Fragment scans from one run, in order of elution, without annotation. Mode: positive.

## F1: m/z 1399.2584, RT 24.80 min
1025.863=60, 1099.847=78, 1173.821=46, 1186.958=84, 1187.925=339, 1261.985=93, 1275.205=228, 1275.975=1000, 1291.819=393, 1311.552=48
1313.822=48, 1350.012=95, 1363.438=65, 1364.062=243

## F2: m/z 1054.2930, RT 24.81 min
147.065=363, 149.044=615, 207.032=292, 221.084=999, 225.042=400, 281.051=1000, 282.051=317, 299.061=436, 341.017=684, 342.018=307
355.069=936, 356.070=477, 359.028=333, 415.036=303

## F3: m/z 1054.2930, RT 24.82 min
147.065=316, 149.044=482, 207.031=259, 221.084=994, 225.042=389, 266.998=262, 281.051=949, 285.008=223, 299.062=405, 341.017=730
355.068=1000, 359.027=376, 400.983=229, 415.035=414

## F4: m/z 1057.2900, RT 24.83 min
147.065=372, 149.044=682, 221.084=1000, 222.085=319, 225.042=370, 281.051=874, 282.051=469, 299.061=379, 341.017=513, 342.017=392
343.015=305, 355.069=732, 356.070=547, 357.067=433

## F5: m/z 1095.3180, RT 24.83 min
485.424=230, 751.903=477, 770.640=516, 814.360=296, 885.646=202, 901.805=263, 978.682=1000, 1011.533=374, 1046.510=824, 1051.507=172
1052.576=738, 1056.488=510, 1075.904=325, 1076.914=371

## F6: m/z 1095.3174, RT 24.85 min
386.412=140, 402.236=293, 465.667=360, 787.534=427, 813.585=741, 1063.804=351, 1067.317=99, 1074.911=1000

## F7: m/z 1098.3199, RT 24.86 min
427.322=309, 429.240=414, 744.744=440, 882.051=227, 904.641=433, 906.092=234, 1013.884=273, 1039.879=1000, 1055.046=387, 1061.976=205
1067.629=350, 1077.836=154, 1080.893=253, 1089.641=226

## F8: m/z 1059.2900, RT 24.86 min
147.065=473, 149.045=786, 221.084=1000, 222.085=433, 223.080=451, 281.051=793, 282.051=590, 283.048=586, 341.017=411, 343.015=584
355.069=526, 356.070=574, 357.067=731, 358.068=418

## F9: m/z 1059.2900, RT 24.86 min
281.033=397, 282.048=319, 283.040=400, 355.072=729, 356.086=734, 357.057=1000, 358.046=513, 359.047=227, 429.039=225, 430.067=279
431.087=493, 432.078=332, 505.096=336, 506.093=314

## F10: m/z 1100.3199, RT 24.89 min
790.108=615, 829.385=370, 866.688=1000, 904.872=465, 924.239=556, 937.356=474, 1011.953=858, 1012.915=580, 1039.920=303, 1051.566=342
1080.736=684, 1082.458=584, 1083.675=453, 1086.353=300

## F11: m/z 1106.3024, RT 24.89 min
508.007=418, 673.452=586, 885.212=554, 911.583=872, 938.399=504, 964.633=796, 1044.565=370, 1047.812=949, 1048.766=1000, 1052.477=414
1074.802=369, 1075.625=470, 1084.261=603, 1089.673=644

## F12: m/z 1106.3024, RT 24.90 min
271.033=293, 761.537=339, 902.749=410, 985.782=309, 989.576=414, 990.482=299, 1045.725=328, 1048.883=570, 1060.519=623, 1062.690=283
1075.085=670, 1075.702=1000, 1088.951=580, 1095.509=409

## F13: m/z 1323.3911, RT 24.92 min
91.961=16, 163.060=48, 207.032=26, 207.068=96, 221.084=22, 223.064=68, 225.042=33, 237.079=1000, 238.079=177, 239.075=100
281.050=30, 311.097=41, 854.800=18, 1045.684=17

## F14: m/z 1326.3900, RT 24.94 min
149.044=28, 163.060=43, 207.068=75, 208.069=31, 221.083=29, 223.063=90, 237.079=1000, 238.080=281, 239.075=265, 240.075=29
281.048=29, 311.097=45, 312.098=31, 341.015=25

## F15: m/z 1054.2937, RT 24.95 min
147.065=365, 149.045=568, 221.084=937, 225.042=411, 266.998=262, 281.051=1000, 282.051=312, 299.061=355, 341.017=646, 342.017=265
355.069=845, 356.070=412, 359.027=270, 415.036=276

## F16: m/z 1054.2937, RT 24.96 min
147.065=313, 149.044=506, 207.032=292, 221.084=958, 225.042=428, 266.999=236, 281.051=1000, 285.009=254, 299.061=428, 341.017=734
355.069=978, 359.028=326, 400.984=206, 415.035=372

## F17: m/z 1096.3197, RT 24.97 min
428.378=164, 604.708=138, 788.540=140, 789.735=368, 973.189=530, 979.721=456, 1012.504=1000, 1037.831=156, 1057.531=176, 1059.780=384
1062.096=157, 1063.272=324, 1079.003=646, 1086.425=126

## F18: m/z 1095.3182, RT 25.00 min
367.170=187, 384.457=239, 758.185=635, 816.353=178, 892.934=257, 968.720=226, 1010.776=300, 1011.711=336, 1042.449=358, 1058.551=150
1075.835=193, 1077.711=1000, 1078.664=257, 1080.010=152

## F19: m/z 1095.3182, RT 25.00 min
430.296=388, 786.652=271, 812.804=231, 859.312=244, 1010.553=437, 1030.799=605, 1048.409=280, 1058.719=296, 1074.698=1000, 1075.400=360
1076.037=215, 1076.838=261, 1077.582=717, 1078.799=242

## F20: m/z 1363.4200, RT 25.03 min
712.655=124, 725.583=222, 757.284=172, 822.992=122, 1157.030=126, 1261.137=154, 1272.551=159, 1275.184=177, 1278.779=349, 1302.546=118
1303.356=342, 1344.980=267, 1345.859=1000, 1355.485=419

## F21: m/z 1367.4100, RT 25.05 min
326.930=321, 370.951=332, 445.021=288, 653.019=544, 952.929=320, 1100.866=502, 1175.193=334, 1190.836=432, 1278.828=431, 1308.763=1000
1310.572=337, 1328.127=418, 1348.746=565, 1349.942=645

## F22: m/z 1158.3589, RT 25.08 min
207.067=67, 227.824=57, 237.079=1000, 238.080=166, 431.276=58, 446.076=53, 461.238=48, 606.830=51, 716.766=51, 929.481=48
965.993=58

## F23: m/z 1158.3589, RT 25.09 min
237.172=1000, 238.165=211, 281.257=160, 300.247=160, 311.185=452, 341.189=129, 355.093=369, 371.276=253, 385.268=143, 445.053=156
459.135=185, 904.042=190, 1052.438=263, 1141.171=222

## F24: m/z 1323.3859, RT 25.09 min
311.165=15, 672.627=221, 673.658=322, 674.623=161, 831.248=19, 978.542=15, 1051.127=13, 1052.236=34, 1053.203=85, 1203.205=15
1273.034=21, 1273.733=40, 1274.601=230, 1275.294=1000

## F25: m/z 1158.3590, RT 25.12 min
237.043=1000, 281.024=167, 311.083=344, 340.994=115, 354.989=255, 371.046=91, 429.020=129, 445.055=162, 459.126=173, 519.120=98
607.160=118, 681.186=128, 977.174=139, 1051.049=147

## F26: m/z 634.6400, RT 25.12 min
252.268=99, 253.271=125, 254.275=33, 264.268=719, 265.271=1000, 266.275=251, 282.279=164, 283.282=236, 284.284=64, 368.388=80
369.391=31, 370.393=18, 616.636=120, 634.642=32

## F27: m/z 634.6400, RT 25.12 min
264.190=408, 265.172=527, 266.189=236, 282.166=45, 283.170=51, 284.192=34, 368.360=34, 369.305=39, 370.330=17, 603.574=34
604.519=140, 614.563=19, 615.607=185, 616.532=1000

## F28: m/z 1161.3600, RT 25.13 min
237.062=1000, 238.055=304, 239.084=328, 311.314=468, 313.198=165, 447.108=138, 459.229=403, 461.132=149, 610.104=204, 832.477=145
905.048=171, 1054.204=271, 1072.899=195, 1129.464=129

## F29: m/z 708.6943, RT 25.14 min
411.333=93, 417.351=70, 582.284=85, 632.580=833, 649.481=155, 650.548=1000, 651.488=62, 652.570=60, 654.418=67, 663.602=88
673.501=185, 678.554=120, 690.695=416, 691.532=107

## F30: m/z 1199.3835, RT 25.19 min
377.167=46, 723.268=63, 837.417=77, 856.150=65, 915.599=50, 1074.448=187, 1121.997=46, 1140.819=113, 1142.830=139, 1144.568=91
1181.923=71, 1182.843=1000, 1184.133=169, 1192.777=107

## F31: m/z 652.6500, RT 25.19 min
95.085=25, 137.131=12, 266.284=117, 268.299=53, 280.299=84, 282.316=17, 284.294=233, 298.310=171, 302.305=44, 316.319=31
354.372=79, 368.388=115, 616.638=87, 634.649=1000

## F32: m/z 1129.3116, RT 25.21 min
147.065=348, 149.044=618, 207.032=341, 221.084=1000, 225.042=460, 266.998=288, 281.051=824, 285.009=254, 299.061=418, 341.017=745
342.017=260, 355.069=734, 356.070=297, 359.027=301

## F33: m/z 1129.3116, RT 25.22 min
147.065=341, 149.044=574, 207.032=358, 221.084=1000, 225.042=446, 266.999=282, 281.050=835, 285.009=265, 299.061=412, 341.017=825
342.018=335, 355.069=740, 356.070=349, 359.028=370

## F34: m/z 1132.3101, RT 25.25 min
147.065=368, 149.044=667, 207.032=331, 221.084=1000, 225.043=383, 281.050=707, 283.048=437, 299.061=359, 341.017=555, 342.017=364
343.015=509, 355.069=521, 356.070=339, 357.066=401

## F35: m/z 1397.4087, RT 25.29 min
163.061=53, 207.032=33, 207.068=107, 223.063=104, 225.043=43, 228.244=19, 237.079=1000, 238.079=205, 281.052=38, 299.057=20
311.097=43, 345.959=22, 371.956=20, 579.587=19

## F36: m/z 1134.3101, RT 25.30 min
281.045=239, 283.055=331, 341.027=234, 343.031=339, 355.087=553, 356.062=552, 357.065=890, 358.085=502, 359.091=354, 429.071=462
430.120=535, 431.090=1000, 432.077=714, 433.082=521

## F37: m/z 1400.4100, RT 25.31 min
163.061=48, 207.069=70, 213.002=32, 221.082=48, 223.062=77, 225.038=34, 237.079=1000, 238.080=338, 239.075=202, 299.062=37
368.173=37, 682.023=35, 915.384=38, 1298.983=34

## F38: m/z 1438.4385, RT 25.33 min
847.620=468, 914.585=205, 1055.129=261, 1096.944=820, 1159.238=670, 1189.583=325, 1236.747=190, 1338.013=1000, 1340.649=216, 1351.023=294
1390.639=289, 1404.902=388, 1421.765=685, 1422.477=193

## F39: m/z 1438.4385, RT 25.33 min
1100.109=289, 1371.374=204, 1372.634=463, 1375.139=792, 1377.791=129, 1379.456=192, 1380.295=868, 1393.817=322, 1395.177=361, 1402.256=397
1408.868=1000, 1419.309=273, 1421.069=154, 1430.298=339

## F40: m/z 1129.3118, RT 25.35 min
147.065=317, 149.044=542, 207.032=317, 221.084=1000, 225.042=534, 281.050=870, 282.051=267, 285.009=290, 299.061=397, 341.017=736
342.018=292, 355.069=770, 356.069=266, 359.028=341

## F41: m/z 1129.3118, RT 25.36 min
147.065=315, 149.044=676, 207.032=283, 221.084=1000, 225.042=478, 266.998=298, 281.050=935, 285.010=288, 299.061=407, 341.017=826
342.018=385, 355.069=777, 356.070=312, 359.028=389

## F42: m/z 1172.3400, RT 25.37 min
890.886=426, 919.539=471, 1076.868=845, 1112.447=224, 1145.543=1000, 1147.547=612, 1150.512=410, 1158.304=522, 1170.251=413

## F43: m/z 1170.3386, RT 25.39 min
432.452=260, 594.924=434, 778.686=346, 802.098=140, 919.395=214, 1029.850=234, 1055.396=259, 1129.877=207, 1134.638=787, 1149.689=170
1152.689=1000, 1161.120=147

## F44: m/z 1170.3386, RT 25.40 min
739.613=167, 852.178=500, 863.328=126, 887.894=1000, 1113.829=139, 1118.829=160, 1136.053=347, 1138.603=635, 1146.500=180, 1152.088=188
1152.901=230

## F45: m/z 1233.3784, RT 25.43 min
311.049=1000, 355.056=555, 356.014=309, 371.148=564, 385.042=299, 386.145=292, 459.150=259, 461.247=316, 607.163=269, 831.324=280
905.209=415, 979.254=329, 1053.164=493, 1127.317=309

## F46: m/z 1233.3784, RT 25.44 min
281.203=306, 311.080=513, 312.069=495, 341.113=559, 355.060=416, 371.091=337, 385.091=381, 459.112=370, 533.133=342, 607.188=356
682.170=339, 830.224=477, 904.233=280, 1052.135=1000

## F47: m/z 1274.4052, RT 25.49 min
946.930=199, 954.856=162, 1139.800=242, 1187.029=145, 1190.866=213, 1215.026=155, 1217.680=779, 1222.090=718, 1236.998=187, 1237.688=442
1239.817=566, 1256.843=1000, 1257.799=618, 1263.779=210

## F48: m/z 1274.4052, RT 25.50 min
806.414=598, 903.850=871, 915.565=909, 1183.713=279, 1184.530=449, 1224.452=1000, 1226.450=694, 1227.777=527, 1228.963=539, 1232.163=871
1238.024=470, 1255.625=598, 1256.793=406, 1265.135=288

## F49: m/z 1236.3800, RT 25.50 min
95.901=59, 101.128=61, 102.077=59, 124.033=65, 223.064=69, 237.079=1000, 238.080=341, 239.076=238, 242.063=59, 336.746=62
637.796=70, 653.719=76, 673.972=66, 709.937=61

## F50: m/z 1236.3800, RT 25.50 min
311.132=1000, 313.201=781, 355.102=483, 446.323=428, 905.248=388, 907.225=339, 979.706=374, 1129.038=713, 1175.749=476, 1176.937=594
1178.760=315, 1186.915=465, 1204.088=683, 1218.028=534

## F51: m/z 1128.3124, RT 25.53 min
147.066=297, 149.045=546, 207.032=322, 221.084=1000, 225.042=444, 266.999=310, 281.051=924, 285.009=298, 299.061=432, 341.017=798
342.018=270, 355.069=794, 356.069=334, 359.027=396

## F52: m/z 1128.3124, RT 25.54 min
147.065=318, 149.045=516, 207.032=337, 221.084=1000, 225.042=472, 266.998=292, 281.051=945, 285.009=317, 299.061=458, 341.017=942
355.069=942, 359.028=405, 400.983=274, 415.036=252

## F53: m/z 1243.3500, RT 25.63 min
600.498=99, 680.457=167, 1112.112=50, 1158.504=61, 1182.946=78, 1189.705=110, 1192.303=105, 1224.899=783, 1225.899=1000

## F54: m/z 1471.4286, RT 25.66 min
682.576=11, 977.186=14, 1052.059=17, 1199.176=41, 1200.088=143, 1408.807=13, 1421.009=173, 1422.267=1000, 1437.892=29, 1453.936=16

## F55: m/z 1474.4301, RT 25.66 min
311.011=26, 357.955=27, 906.635=46, 1054.038=20, 1055.534=22, 1132.043=40, 1202.306=148, 1203.292=34, 1405.846=32, 1424.562=274
1425.313=1000, 1450.846=26, 1453.561=41

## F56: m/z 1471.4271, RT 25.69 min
355.003=46, 607.306=50, 744.096=46, 1128.061=53, 1199.982=46, 1201.586=63, 1202.498=111, 1317.349=41, 1366.329=52, 1384.798=66
1403.889=47, 1417.309=43, 1423.768=588, 1424.439=1000

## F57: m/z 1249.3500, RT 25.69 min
281.251=675, 1072.923=610, 1107.755=589, 1160.911=1000, 1199.104=341, 1200.141=790, 1207.089=583, 1212.862=370, 1216.229=658, 1219.887=630
1230.906=642, 1231.686=354, 1234.530=563, 1235.474=706

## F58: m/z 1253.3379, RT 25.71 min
1007.355=210, 1130.439=155, 1164.566=308, 1168.095=195, 1194.613=194, 1196.609=160, 1205.317=206, 1208.817=267, 1209.730=169, 1210.986=336
1213.796=245, 1215.308=316, 1222.547=148, 1236.815=1000

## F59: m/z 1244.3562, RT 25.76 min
283.008=225, 985.479=149, 1007.733=105, 1154.717=79, 1159.765=139, 1186.177=47, 1190.495=116, 1197.572=149, 1200.542=89, 1213.698=111
1227.065=1000, 1227.975=472

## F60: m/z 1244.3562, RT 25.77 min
485.544=143, 910.773=185, 915.950=218, 1112.378=270, 1122.493=195, 1126.600=95, 1168.048=81, 1205.518=158, 1206.901=193, 1207.559=196
1208.308=136, 1218.140=299, 1225.883=1000, 1226.957=591

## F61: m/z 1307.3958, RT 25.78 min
311.240=937, 355.126=1000, 356.115=631, 368.955=456, 371.016=825, 429.162=712, 503.112=496, 534.215=509, 978.142=385, 1052.814=375
1201.302=522, 1247.509=501, 1275.323=392, 1290.756=389

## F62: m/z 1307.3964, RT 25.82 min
311.161=1000, 355.127=755, 429.033=822, 460.169=394, 682.303=552, 756.206=534, 903.751=629, 978.182=392, 1126.062=388, 1200.217=535
1248.822=454, 1274.285=398, 1275.337=460, 1289.702=479

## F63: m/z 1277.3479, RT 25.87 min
147.065=395, 149.044=655, 207.032=361, 221.084=896, 225.043=441, 266.999=293, 281.051=1000, 285.008=304, 299.060=439, 341.017=608
342.019=249, 355.070=543, 359.027=312, 415.035=237

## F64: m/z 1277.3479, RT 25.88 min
147.065=356, 149.044=610, 207.032=396, 221.084=928, 225.042=541, 266.998=273, 281.050=1000, 282.051=279, 285.009=262, 299.060=454
341.017=713, 355.068=750, 356.069=264, 359.027=298

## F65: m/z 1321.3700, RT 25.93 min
941.605=335, 1064.674=845, 1261.734=205, 1266.591=370, 1278.283=1000, 1284.929=614, 1291.782=589, 1303.992=486

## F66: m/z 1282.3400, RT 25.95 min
281.132=408, 282.129=381, 283.039=488, 343.102=515, 355.148=670, 356.126=745, 357.029=1000, 358.174=468, 359.121=389, 429.120=382
430.103=568, 431.138=827, 505.190=594, 506.041=381

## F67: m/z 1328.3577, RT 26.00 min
1077.747=424, 1131.881=402, 1196.665=376, 1209.486=300, 1241.452=665, 1267.924=303, 1269.666=726, 1271.899=563, 1280.190=280, 1289.416=363
1293.740=604, 1310.822=786, 1311.820=1000, 1313.029=414

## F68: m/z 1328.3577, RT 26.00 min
368.664=453, 1022.886=308, 1213.081=361, 1225.419=388, 1238.639=335, 1239.499=344, 1268.459=300, 1270.602=598, 1279.361=896, 1283.338=388
1300.137=299, 1309.936=389, 1310.910=366, 1326.838=1000

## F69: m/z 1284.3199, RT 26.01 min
284.996=443, 342.987=439, 354.988=478, 356.002=529, 356.958=1000, 358.101=433, 430.131=409, 431.108=685, 432.086=518, 433.110=514
505.095=433, 506.206=415, 507.090=545, 1266.815=603

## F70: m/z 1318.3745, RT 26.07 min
912.567=468, 1117.791=817, 1176.728=539, 1186.550=370, 1233.388=526, 1234.182=266, 1259.923=1000, 1266.969=893, 1268.319=618, 1277.651=203
1283.005=650, 1297.820=450, 1300.896=331, 1306.456=733

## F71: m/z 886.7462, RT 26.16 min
277.262=22, 573.504=13, 575.464=1000, 577.457=306, 589.468=14, 603.602=18, 613.417=56, 703.458=11, 851.667=58, 868.420=26
869.630=608

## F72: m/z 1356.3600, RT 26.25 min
90.972=429, 149.044=681, 193.902=380, 221.083=1000, 222.084=739, 266.997=620, 281.051=780, 283.046=462, 301.944=412, 341.015=610
343.010=717, 355.068=461, 707.506=338, 1068.602=374

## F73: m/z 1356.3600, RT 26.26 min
340.940=292, 343.094=356, 355.055=668, 356.053=404, 356.999=913, 358.037=307, 359.045=345, 429.123=406, 430.179=567, 431.147=1000
432.110=499, 433.154=355, 434.153=465, 505.094=307

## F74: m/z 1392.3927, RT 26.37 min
1319.246=405, 1333.928=166, 1336.955=120, 1342.286=305, 1346.815=125, 1357.869=284, 1359.417=186, 1370.803=327, 1374.877=344, 1375.810=1000

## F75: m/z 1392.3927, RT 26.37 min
1329.941=495, 1331.784=169, 1339.146=198, 1340.470=219, 1343.964=207, 1346.344=192, 1356.049=262, 1357.451=198, 1358.330=417, 1359.008=175
1372.158=386, 1374.152=353, 1374.891=1000, 1375.524=454

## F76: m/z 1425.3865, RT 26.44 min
147.065=406, 149.044=833, 207.032=388, 221.084=939, 225.042=650, 266.999=333, 281.050=1000, 282.052=218, 285.010=331, 299.061=453
341.017=867, 355.069=514, 359.028=354, 415.035=249

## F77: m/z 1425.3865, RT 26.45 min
147.065=307, 149.045=488, 207.032=333, 221.084=1000, 225.043=635, 266.998=302, 281.051=888, 282.050=260, 285.009=337, 299.061=501
341.017=584, 355.069=488, 356.070=237, 359.027=376

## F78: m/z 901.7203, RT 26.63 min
599.506=67, 600.483=13, 601.516=11, 619.463=52, 621.470=849, 622.430=97, 623.451=60, 647.498=9, 883.736=21, 884.737=13
901.726=1000

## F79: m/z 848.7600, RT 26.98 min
547.473=91, 548.476=314, 549.487=542, 550.495=794, 551.480=754, 573.492=160, 574.487=641, 575.487=761, 576.489=368, 577.496=451
602.515=350, 603.484=438, 813.694=130, 831.735=1000

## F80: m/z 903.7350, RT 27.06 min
599.485=44, 601.477=97, 602.463=40, 603.484=38, 604.503=34, 605.482=24, 621.444=611, 622.446=34, 623.446=1000, 624.426=48
625.544=11, 885.732=85, 886.688=38

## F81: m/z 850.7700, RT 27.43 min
549.438=322, 550.431=978, 551.405=1000, 552.430=142, 553.421=137, 575.456=205, 576.449=743, 577.441=992, 578.441=421, 579.421=473
603.542=37, 604.456=151, 605.542=200, 833.593=358

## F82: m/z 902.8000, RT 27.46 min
339.337=15, 340.250=14, 576.430=12, 577.430=16, 601.500=361, 602.501=1000, 603.474=950, 604.470=419, 605.462=344, 628.524=17
866.673=17, 867.679=84, 884.694=200, 885.683=726

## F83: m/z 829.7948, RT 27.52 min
95.085=71, 97.101=16, 109.101=48, 111.117=18, 121.101=28, 123.117=29, 135.117=27, 149.132=16, 225.221=105, 254.285=28
272.296=82, 299.257=24, 523.471=465, 570.546=1000

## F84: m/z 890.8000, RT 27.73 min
589.460=273, 590.481=790, 591.464=999, 592.481=670, 593.474=609, 601.518=251, 602.492=806, 603.463=854, 604.464=176, 605.470=200
616.458=172, 617.474=183, 872.685=126, 873.675=1000

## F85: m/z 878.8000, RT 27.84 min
577.542=333, 578.571=1000, 579.533=995, 603.610=147, 604.577=537, 605.540=642, 606.502=13, 843.750=12, 860.764=23, 861.749=221

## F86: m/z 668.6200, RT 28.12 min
247.215=11, 369.300=334, 370.300=1000, 371.299=683, 651.590=62

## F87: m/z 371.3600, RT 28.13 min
135.044=378, 147.092=396, 148.080=382, 162.059=440, 204.181=415, 216.172=602, 243.239=412, 244.217=1000, 245.205=419, 258.210=577
259.219=477, 260.236=631, 274.238=469, 288.279=480

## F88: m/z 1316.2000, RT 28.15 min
1034.328=46, 1184.874=128, 1224.975=58, 1225.683=106, 1226.971=58, 1264.819=95, 1266.626=36, 1268.125=43, 1269.680=81, 1274.721=68
1280.220=88, 1298.025=1000, 1298.976=466, 1314.555=85

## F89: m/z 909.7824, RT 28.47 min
597.471=23, 599.493=40, 603.462=38, 605.558=49, 607.616=10, 608.685=10, 625.502=402, 626.540=85, 627.524=466, 628.515=62
629.510=62, 653.504=75, 654.529=11, 909.776=1000

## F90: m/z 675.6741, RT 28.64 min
218.184=14, 219.194=22, 245.301=15, 257.176=16, 286.277=20, 305.237=832, 306.186=1000, 307.161=550, 369.351=676, 370.333=63
421.905=14, 451.209=14, 619.320=36, 658.078=38

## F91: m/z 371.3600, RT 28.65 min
135.013=406, 148.027=408, 149.041=434, 162.029=395, 204.087=409, 216.116=498, 230.102=376, 243.124=450, 244.114=1000, 245.130=380
258.153=566, 260.164=677, 274.182=485, 288.165=529

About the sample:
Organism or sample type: Homo sapiens
Mass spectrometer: LTQ Velos ETD
Clinical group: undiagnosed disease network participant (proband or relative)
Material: blood plasma
Method: LC-MS/MS lipidomics, positive mode
Title: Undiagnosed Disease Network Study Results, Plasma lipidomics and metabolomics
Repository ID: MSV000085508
